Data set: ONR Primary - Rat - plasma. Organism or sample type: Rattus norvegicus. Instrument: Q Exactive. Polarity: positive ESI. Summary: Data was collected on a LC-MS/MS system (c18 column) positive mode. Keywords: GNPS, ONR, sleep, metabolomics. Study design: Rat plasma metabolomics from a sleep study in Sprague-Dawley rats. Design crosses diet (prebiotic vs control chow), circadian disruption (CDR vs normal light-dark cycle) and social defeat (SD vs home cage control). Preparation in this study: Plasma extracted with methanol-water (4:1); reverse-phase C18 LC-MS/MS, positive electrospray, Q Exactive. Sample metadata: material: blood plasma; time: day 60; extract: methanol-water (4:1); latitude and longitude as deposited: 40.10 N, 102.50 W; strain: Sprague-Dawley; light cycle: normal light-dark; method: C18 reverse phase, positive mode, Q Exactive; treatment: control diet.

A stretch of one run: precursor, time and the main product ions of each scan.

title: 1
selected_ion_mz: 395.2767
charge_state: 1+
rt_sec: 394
mz_values: [63.9847, 73.9458, 89.8887, 95.0546, 256.7981, 395.2763]
intensity_values: [3.7, 4.1, 3.6, 4.4, 5.2, 100.0]

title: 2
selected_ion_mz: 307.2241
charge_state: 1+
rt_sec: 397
mz_values: [67.0544, 93.0088, 93.0699, 95.0852, 97.0647, 109.1007, 121.1009, 307.2238]
intensity_values: [6.5, 6.2, 8.5, 9.3, 10.1, 7.3, 8.1, 100.0]

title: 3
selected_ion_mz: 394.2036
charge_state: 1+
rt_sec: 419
mz_values: [51.0526, 77.9963, 82.0927, 162.2016, 211.8905, 228.0505, 300.0940, 318.6630, 351.1610, 353.1762, 354.1803, 357.2310, 371.1872, 372.1927, 372.3215]
intensity_values: [3.1, 3.7, 3.8, 4.2, 4.2, 4.6, 4.7, 3.9, 18.6, 60.1, 5.4, 4.2, 100.0, 5.3, 4.3]

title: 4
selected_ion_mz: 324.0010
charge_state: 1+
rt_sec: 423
mz_values: [81.0698, 105.0421, 107.0574, 154.1314, 158.9587, 181.9506, 196.9385, 196.9988, 198.9534, 212.9693, 238.0007, 239.0088, 264.9878, 280.9781, 282.9983, 324.0016]
intensity_values: [6.7, 5.8, 8.3, 7.6, 9.5, 9.1, 7.7, 12.3, 32.7, 12.9, 9.1, 12.8, 100.0, 6.6, 10.0, 30.6]

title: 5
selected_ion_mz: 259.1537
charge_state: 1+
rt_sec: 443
mz_values: [51.0044, 57.0190, 79.0174, 129.0180, 144.9582, 185.0805, 237.0060]
intensity_values: [2.7, 2.8, 3.9, 100.0, 13.3, 6.1, 34.3]

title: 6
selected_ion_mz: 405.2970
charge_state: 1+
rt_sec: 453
mz_values: [56.8956, 62.0714, 67.0548, 94.1169, 95.0865, 121.8792, 211.0084, 279.1026, 281.1200, 299.1291, 301.1459, 319.1564, 324.1625, 342.1749, 405.2998]
intensity_values: [3.4, 4.0, 4.3, 4.4, 4.0, 4.6, 5.2, 6.9, 21.6, 21.2, 100.0, 86.3, 11.0, 8.7, 20.1]

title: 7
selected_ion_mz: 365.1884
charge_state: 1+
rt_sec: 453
mz_values: [72.9374, 90.9478, 279.1038, 281.1195, 283.1356, 297.1145, 299.1301, 301.1456, 302.1482, 319.1565, 320.1583, 324.1614, 337.1667, 342.1728]
intensity_values: [4.7, 4.0, 15.3, 25.6, 9.7, 6.7, 24.5, 100.0, 7.1, 88.6, 6.5, 5.8, 8.0, 5.2]

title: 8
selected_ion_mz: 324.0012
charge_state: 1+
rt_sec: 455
mz_values: [147.0350, 154.0721, 158.9596, 165.9550, 181.9513, 196.9379, 196.9983, 198.9536, 212.9692, 221.0002, 238.0018, 239.0083, 262.1159, 264.9879, 282.9985, 301.1451, 324.0018]
intensity_values: [3.5, 4.3, 15.2, 4.1, 8.5, 8.3, 8.8, 23.9, 16.5, 4.1, 5.0, 13.3, 4.9, 100.0, 3.8, 3.9, 15.8]

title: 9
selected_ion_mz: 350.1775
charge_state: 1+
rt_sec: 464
mz_values: [54.0643, 72.9373, 86.0599, 90.9476, 96.0427, 163.1474, 224.2578, 257.0835, 305.1185, 307.1353, 309.1507, 325.1455, 327.1617, 328.1644]
intensity_values: [3.2, 6.7, 3.8, 6.9, 3.9, 3.8, 3.9, 6.5, 4.9, 53.2, 94.0, 7.0, 100.0, 7.2]

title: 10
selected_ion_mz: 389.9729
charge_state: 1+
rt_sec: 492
mz_values: [81.9685, 104.9926, 132.0033, 146.0191, 149.8989, 204.9399, 222.9520, 245.9693, 251.9932, 253.0240, 273.9612, 279.0036, 291.9727, 301.9934, 304.9806, 321.9840, 345.9839, 389.9742]
intensity_values: [4.6, 6.9, 74.6, 43.0, 9.3, 8.3, 6.7, 7.5, 8.8, 10.6, 31.6, 42.1, 100.0, 53.7, 12.4, 30.0, 54.6, 38.5]

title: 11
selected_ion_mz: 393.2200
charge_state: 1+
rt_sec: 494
mz_values: [72.9374, 259.3264, 307.1348, 309.1509, 311.1655, 312.1679, 325.1472, 327.1613, 329.1771, 330.1813, 347.1885, 348.1884]
intensity_values: [2.0, 2.0, 18.3, 32.3, 17.5, 3.1, 3.2, 14.3, 100.0, 6.8, 51.2, 2.8]

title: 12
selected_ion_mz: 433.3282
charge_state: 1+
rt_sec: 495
mz_values: [55.0548, 67.0546, 71.0717, 134.9823, 149.1059, 307.1352, 309.1512, 311.1658, 327.1603, 328.1816, 329.1769, 347.1878, 352.1944, 388.1875, 415.3559, 433.3265]
intensity_values: [2.1, 2.4, 2.9, 2.6, 2.5, 10.7, 17.3, 16.4, 9.5, 4.3, 100.0, 47.3, 4.9, 2.9, 5.5, 44.5]

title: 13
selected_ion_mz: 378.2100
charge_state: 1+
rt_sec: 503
mz_values: [55.9348, 61.0334, 62.0518, 72.9373, 90.9477, 135.0506, 146.9754, 148.9905, 204.1677, 237.0571, 251.0728, 257.0823, 333.1508, 335.1666, 336.1696, 337.1819, 338.1862, 353.1800, 355.1931, 356.1973, 378.2067]
intensity_values: [2.3, 2.1, 2.1, 3.6, 4.4, 2.4, 2.4, 2.3, 2.3, 3.0, 3.2, 2.8, 14.7, 53.8, 4.3, 99.5, 9.7, 4.1, 100.0, 10.5, 4.8]

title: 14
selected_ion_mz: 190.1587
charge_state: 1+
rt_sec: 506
mz_values: [149.0233, 164.1748, 177.0576, 190.1589]
intensity_values: [48.6, 4.0, 3.9, 100.0]

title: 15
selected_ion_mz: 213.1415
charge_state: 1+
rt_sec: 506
mz_values: [88.0757, 90.9031, 129.0476, 131.9297, 145.0426, 149.9404, 167.9515, 172.9563, 195.1307, 213.1417]
intensity_values: [4.5, 9.1, 2.5, 38.1, 7.3, 100.0, 5.1, 6.1, 5.7, 19.3]

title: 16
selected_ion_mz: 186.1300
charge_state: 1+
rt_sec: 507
mz_values: [57.0706, 60.0482, 62.9744, 88.0216, 121.9665, 122.9643, 147.0906, 154.9547, 157.0540, 186.1280]
intensity_values: [3.1, 3.4, 4.3, 25.5, 10.3, 23.9, 3.7, 4.0, 4.4, 100.0]

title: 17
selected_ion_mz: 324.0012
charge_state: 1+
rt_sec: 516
mz_values: [105.0421, 107.0580, 112.9296, 129.9329, 130.9401, 158.9591, 181.9510, 182.9956, 196.9388, 196.9986, 198.9536, 200.9689, 212.9698, 238.0010, 239.0087, 251.9804, 264.9880, 265.9904, 280.0111, 281.9905, 282.9976, 324.0024]
intensity_values: [4.9, 11.7, 10.7, 4.2, 3.1, 16.9, 16.4, 3.9, 3.5, 13.9, 26.7, 7.8, 15.6, 9.8, 19.3, 8.3, 100.0, 7.7, 3.5, 11.5, 10.1, 23.1]

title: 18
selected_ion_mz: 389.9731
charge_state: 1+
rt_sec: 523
mz_values: [104.9924, 130.9947, 132.0032, 146.0187, 149.8985, 169.9247, 204.9403, 218.9563, 222.9523, 246.9526, 251.9918, 253.0242, 261.9989, 262.9489, 273.9620, 279.0025, 291.9727, 301.9929, 304.9825, 321.9827, 345.9839, 389.9716]
intensity_values: [11.3, 17.3, 95.6, 51.2, 12.5, 7.8, 7.7, 8.8, 8.7, 9.4, 8.0, 11.4, 10.7, 6.4, 43.6, 39.8, 100.0, 57.6, 17.9, 41.5, 66.4, 38.5]

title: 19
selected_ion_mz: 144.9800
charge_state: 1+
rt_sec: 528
mz_values: [62.9294, 103.9555, 121.9661, 144.9820]
intensity_values: [21.1, 10.0, 100.0, 2.9]

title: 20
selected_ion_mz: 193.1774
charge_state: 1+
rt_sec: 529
mz_values: [58.0656, 107.0492, 111.9683, 111.9842, 129.9790, 135.0440, 146.9735, 169.9904, 193.1782]
intensity_values: [30.2, 4.2, 8.4, 2.1, 4.9, 100.0, 11.2, 11.1, 29.5]

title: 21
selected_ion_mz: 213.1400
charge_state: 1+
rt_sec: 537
mz_values: [88.0756, 90.9033, 129.0478, 130.9333, 131.9298, 145.0424, 148.9425, 149.9404, 167.9513, 170.1907, 172.9563, 195.1311, 197.1092, 213.1410]
intensity_values: [3.1, 10.3, 2.5, 2.9, 37.6, 11.8, 4.9, 100.0, 7.7, 2.0, 7.2, 6.3, 2.0, 43.6]

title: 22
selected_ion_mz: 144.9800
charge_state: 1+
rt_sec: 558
mz_values: [62.9294, 103.9556, 121.9661, 144.9822]
intensity_values: [22.0, 10.5, 100.0, 3.1]

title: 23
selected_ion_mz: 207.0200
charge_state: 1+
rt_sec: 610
mz_values: [75.8855, 115.9640, 133.9747, 156.9906, 165.9914, 184.0015]
intensity_values: [2.3, 100.0, 32.9, 3.1, 3.6, 10.4]

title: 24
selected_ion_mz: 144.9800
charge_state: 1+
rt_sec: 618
mz_values: [62.9295, 103.9556, 120.9647, 121.9662, 144.9819]
intensity_values: [16.0, 10.2, 2.1, 100.0, 4.3]

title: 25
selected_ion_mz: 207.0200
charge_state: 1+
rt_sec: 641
mz_values: [115.9641, 116.9721, 133.9747, 165.9910, 184.0016]
intensity_values: [100.0, 3.8, 38.1, 8.1, 10.1]

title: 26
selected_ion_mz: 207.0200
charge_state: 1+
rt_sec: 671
mz_values: [115.9640, 116.9716, 133.9745, 165.9913, 184.0017]
intensity_values: [100.0, 2.7, 32.1, 3.8, 10.7]

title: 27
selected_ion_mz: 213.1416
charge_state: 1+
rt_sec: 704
mz_values: [129.0473, 131.0270, 131.9299, 145.0428, 149.9402, 195.1313, 197.1106, 200.9406, 213.1414]
intensity_values: [26.0, 3.6, 21.0, 40.5, 48.8, 19.2, 15.8, 3.4, 100.0]

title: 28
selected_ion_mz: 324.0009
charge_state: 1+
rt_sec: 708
mz_values: [107.0578, 112.9293, 129.9322, 156.0381, 158.9590, 181.9510, 182.9960, 195.9664, 196.9389, 196.9980, 198.9538, 210.9545, 212.9693, 222.9532, 238.0012, 239.0091, 251.9802, 264.9882, 265.9894, 281.9912, 282.9968, 324.0015]
intensity_values: [12.2, 4.7, 3.7, 3.5, 14.4, 10.6, 4.4, 3.7, 4.4, 18.4, 20.2, 3.9, 15.4, 3.9, 13.0, 10.6, 4.6, 100.0, 3.5, 4.4, 15.3, 21.2]
